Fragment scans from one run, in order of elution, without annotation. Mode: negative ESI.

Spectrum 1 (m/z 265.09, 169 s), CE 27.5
78.68 = 0.05
98.04 = 0.05
115.98 = 0.07
160.02 = 0.17
161.14 = 0.07
172.16 = 0.08
173.06 = 0.08
174.87 = 0.07
178.04 = 0.25
179.06 = 0.19
189.07 = 0.07
191.13 = 0.13
192.99 = 1.00
194.05 = 0.22
206.04 = 0.16
207.07 = 0.07
219.80 = 0.05
220.80 = 0.12
222.02 = 0.07
222.96 = 0.70
224.04 = 0.18
231.14 = 0.12
234.99 = 0.13
237.00 = 0.59
237.91 = 0.06
239.02 = 0.06
247.11 = 0.06
250.15 = 0.14

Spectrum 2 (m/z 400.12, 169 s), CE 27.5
146.00 = 0.02
150.10 = 0.01
190.01 = 0.17
192.08 = 0.73
206.99 = 0.35
217.20 = 0.02
353.12 = 0.01
355.23 = 0.01
357.30 = 0.01
381.20 = 0.01
383.09 = 1.00

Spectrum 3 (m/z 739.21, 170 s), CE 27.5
359.08 = 0.01
546.11 = 0.01
563.32 = 0.02
606.00 = 0.02
615.34 = 0.03
619.14 = 0.01
630.32 = 0.01
637.04 = 0.06
644.03 = 0.01
646.13 = 0.10
647.16 = 0.01
665.56 = 0.05
666.43 = 0.03
667.46 = 0.02
674.57 = 0.03
699.04 = 0.21
699.90 = 0.07
708.16 = 1.00
708.98 = 0.16
710.25 = 0.10
711.35 = 0.04
712.50 = 0.01
717.06 = 0.14
718.08 = 0.02
721.06 = 0.88
721.98 = 0.20
730.03 = 0.74
731.10 = 0.03

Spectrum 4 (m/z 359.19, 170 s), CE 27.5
151.06 = 0.17
190.08 = 0.35
207.03 = 1.00
208.11 = 0.05
314.19 = 0.08
315.06 = 0.02
315.99 = 0.02
326.12 = 0.02
340.28 = 0.05
341.49 = 0.12
342.19 = 0.84
343.11 = 0.11

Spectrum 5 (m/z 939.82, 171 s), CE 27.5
555.45 = 0.02
680.37 = 0.06
681.44 = 0.03
726.28 = 0.03
748.09 = 0.13
749.14 = 0.02
756.92 = 0.03
828.91 = 0.03
830.11 = 0.04
874.85 = 0.03
877.57 = 0.02
887.22 = 0.04
895.47 = 0.03
899.70 = 0.10
900.72 = 0.02
908.33 = 0.78
909.15 = 1.00
910.22 = 0.07
912.52 = 0.02
915.79 = 0.06
917.41 = 0.15
918.25 = 0.13
921.36 = 0.57
922.22 = 0.58
923.13 = 0.03
928.92 = 0.04
930.02 = 0.09
930.64 = 0.12

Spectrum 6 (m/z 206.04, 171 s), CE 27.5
161.95 = 1.00
198.13 = 0.02

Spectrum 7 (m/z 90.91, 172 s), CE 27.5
59.04 = 0.08
70.92 = 0.09
89.18 = 0.06
90.96 = 1.00

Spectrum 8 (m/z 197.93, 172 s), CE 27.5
72.02 = 0.01
181.03 = 1.00
198.07 = 0.01

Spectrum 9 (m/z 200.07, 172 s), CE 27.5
71.99 = 0.02
181.06 = 0.02
182.01 = 0.29
182.99 = 1.00
183.96 = 0.02
199.99 = 0.01

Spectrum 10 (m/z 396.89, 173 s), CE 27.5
181.01 = 0.02
198.02 = 1.00

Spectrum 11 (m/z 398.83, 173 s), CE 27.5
180.98 = 0.02
182.03 = 0.01
197.96 = 1.00
199.00 = 0.92
200.10 = 0.13

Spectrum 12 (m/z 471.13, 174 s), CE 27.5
218.01 = 0.01
223.08 = 0.02
225.05 = 0.02
392.17 = 0.03
398.20 = 0.06
410.18 = 0.04
418.12 = 0.01
427.08 = 0.01
436.02 = 0.09
453.33 = 0.58
454.14 = 1.00

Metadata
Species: Rattus norvegicus
Mass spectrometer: Thermo Q Exactive Orbitrap
Material: brain tissue
Method: negative mode, reversed phase C18-PFP
Sample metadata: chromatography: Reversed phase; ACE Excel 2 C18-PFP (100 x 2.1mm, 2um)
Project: Cocaine administration and withdrawal
Accession: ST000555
